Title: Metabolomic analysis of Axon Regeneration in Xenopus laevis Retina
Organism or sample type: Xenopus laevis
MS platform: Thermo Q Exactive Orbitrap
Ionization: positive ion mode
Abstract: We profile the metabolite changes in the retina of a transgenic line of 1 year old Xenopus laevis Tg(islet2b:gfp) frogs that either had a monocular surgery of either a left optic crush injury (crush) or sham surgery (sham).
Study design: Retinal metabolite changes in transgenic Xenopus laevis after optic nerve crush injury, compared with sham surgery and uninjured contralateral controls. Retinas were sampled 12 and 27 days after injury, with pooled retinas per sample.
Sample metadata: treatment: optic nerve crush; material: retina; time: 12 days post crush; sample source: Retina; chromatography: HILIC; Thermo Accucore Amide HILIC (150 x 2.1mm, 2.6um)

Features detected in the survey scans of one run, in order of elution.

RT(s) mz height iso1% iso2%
873 261.1303 1.6e5 - -
873 305.1563 1.3e5 - -
873 576.4094 1.1e5 30 -
873 100.1124 1.1e5 - -
874 332.3303 9.8e5 26 -
874 263.0883 6.0e5 20 4
874 304.2992 5.3e5 19 -
874 282.3149 4.4e5 19 -
874 256.2993 4.0e5 20 -
874 360.3616 2.7e5 29 -
874 300.3254 2.5e5 30 -
874 203.1751 2.3e5 16 -
874 279.0833 1.4e5 - -
874 130.1589 1.3e5 - -
874 346.3096 1.2e5 26 -
874 193.1333 1.0e5 - -
875 279.0927 1.1e6 18 -
875 298.3098 6.6e5 20 -
875 146.1173 6.5e5 8 -
875 353.1445 3.3e5 34 -
875 125.1073 2.6e5 - -
875 277.1135 2.5e5 18 -
875 155.1442 2.2e5 - -
875 118.1227 1.7e5 - -
875 167.1540 1.4e5 - -
875 296.2941 1.3e5 23 -
875 116.1071 1.2e5 - -
875 196.2056 1.0e5 - -
879 113.1074 5.2e5 - -
881 352.1817 1.3e6 - -
881 279.0928 1.2e6 18 -
881 132.1018 5.4e5 9 -
881 119.1180 1.3e5 7 -
888 313.1979 1.8e5 16 -
889 352.1817 1.4e6 23 2
889 279.0928 1.3e6 20 2
889 332.3304 1.1e6 25 3
889 298.3099 8.2e5 19 -
889 263.0884 7.6e5 19 4
889 111.0919 7.5e5 6 -
889 146.1174 7.4e5 7 3
889 102.1280 7.0e5 8 6
889 304.2992 6.3e5 22 4
889 83.0609 6.1e5 5 -
889 132.1018 6.1e5 - -
889 282.3150 5.9e5 17 6
889 324.1505 5.7e5 26 3
889 256.2994 5.1e5 18 -
889 273.1667 5.1e5 13 -
889 79.9903 4.8e5 - -
889 353.1446 4.4e5 24 -
889 217.1043 3.2e5 9 -
889 203.1751 3.2e5 13 -
889 277.1135 3.1e5 22 -
889 125.1073 3.1e5 8 -
889 300.3255 3.1e5 19 -
889 360.3617 2.8e5 29 -
889 337.1456 2.6e5 24 -
889 331.2084 2.3e5 18 -
889 155.1443 2.3e5 8 -
889 118.1227 2.0e5 8 -
889 97.0764 2.0e5 7 -
889 215.1251 1.8e5 13 -
889 279.0834 1.7e5 22 15
889 296.2942 1.7e5 17 -
889 167.1541 1.6e5 - -
889 346.3097 1.5e5 29 -
889 261.1304 1.5e5 13 -
889 305.1564 1.5e5 - -
889 100.1124 1.4e5 - -
889 95.0608 1.4e5 - -
889 116.1071 1.3e5 - -
889 391.1925 1.3e5 32 -
889 130.1590 1.3e5 14 -
889 389.1768 1.3e5 26 -
889 139.1228 1.2e5 - -
889 196.2057 1.2e5 18 -
889 141.1384 1.2e5 - -
889 371.0915 1.1e5 22 -
889 119.1180 1.1e5 - -
889 553.3126 1.1e5 23 -
889 240.1801 1.1e5 - -
889 597.3387 1.1e5 37 -
889 127.1230 1.1e5 - -
889 153.1384 1.0e5 - -
889 182.1901 1.0e5 - -
889 296.2426 1.0e5 - -
891 87.0921 1.3e5 - -
891 173.0782 1.2e5 - -
897 74.0969 7.9e5 - -
899 273.1668 1.3e6 13 -
899 97.0765 1.3e6 - -
899 125.1074 9.2e5 10 -
899 360.3619 8.1e5 32 -
899 95.0609 7.5e5 - -
899 103.0951 7.3e5 11 -
899 300.3257 7.3e5 20 -
899 100.1125 7.0e5 - -
899 118.1228 7.0e5 - -
899 114.1109 6.9e5 - -
899 144.9820 6.7e5 - -
899 331.2086 5.9e5 - -
899 155.1444 5.7e5 - -
899 104.1092 5.6e5 - -
899 130.1590 5.1e5 - -
899 89.1160 5.0e5 - -
899 105.1043 4.7e5 - -
899 296.2944 4.4e5 20 -
899 346.3099 4.3e5 27 -
899 167.1542 4.0e5 - -
899 116.1072 4.0e5 - -
899 305.3028 3.9e5 11 -
899 305.1566 3.8e5 - -
899 101.1078 3.6e5 - -
899 261.1306 3.6e5 - -
899 139.1229 3.6e5 - -
899 141.1385 3.4e5 - -
899 119.1181 3.2e5 - -
899 597.3392 3.2e5 38 -
899 146.9802 3.1e5 - -
899 127.1231 2.8e5 - -
899 104.1046 2.7e5 - -
899 553.3131 2.6e5 - -
899 94.0656 2.6e5 - -
899 81.0453 2.6e5 - -
899 114.1279 2.5e5 - -
899 153.1385 2.5e5 - -
899 160.1331 2.5e5 - -
899 123.0792 2.3e5 - -
899 106.1115 2.3e5 - -
899 318.2918 2.1e5 - -
899 270.2788 2.0e5 - -
899 193.1334 2.0e5 - -
899 342.3361 1.8e5 - -
899 108.0811 1.8e5 - -
899 108.0578 1.7e5 - -
899 278.1171 1.7e5 - -
899 106.0654 1.6e5 - -
899 254.2839 1.6e5 - -
899 90.0918 1.6e5 - -
899 365.1568 1.6e5 - -
899 71.0737 1.5e5 - -
899 150.1277 1.5e5 - -
899 158.1538 1.5e5 - -
899 106.1140 1.5e5 - -
899 301.0748 1.4e5 - -
899 251.1850 1.4e5 - -
899 106.0866 1.4e5 - -
899 88.0762 1.4e5 - -
899 228.2684 1.4e5 - -
899 87.0940 1.3e5 - -
899 141.1021 1.3e5 - -
899 321.1305 1.3e5 - -
899 193.1811 1.3e5 - -
899 453.2091 1.3e5 - -
899 155.1541 1.3e5 - -
899 104.1035 1.2e5 - -
899 116.1436 1.2e5 - -
899 202.1799 1.2e5 - -
899 272.2945 1.1e5 - -
899 773.4442 1.1e5 - -
899 437.2351 1.1e5 - -
899 122.0966 1.1e5 - -
899 169.1600 1.1e5 - -
899 326.3776 1.1e5 - -
899 144.1382 1.0e5 - -
899 188.1643 1.0e5 - -
899 374.3411 1.0e5 - -
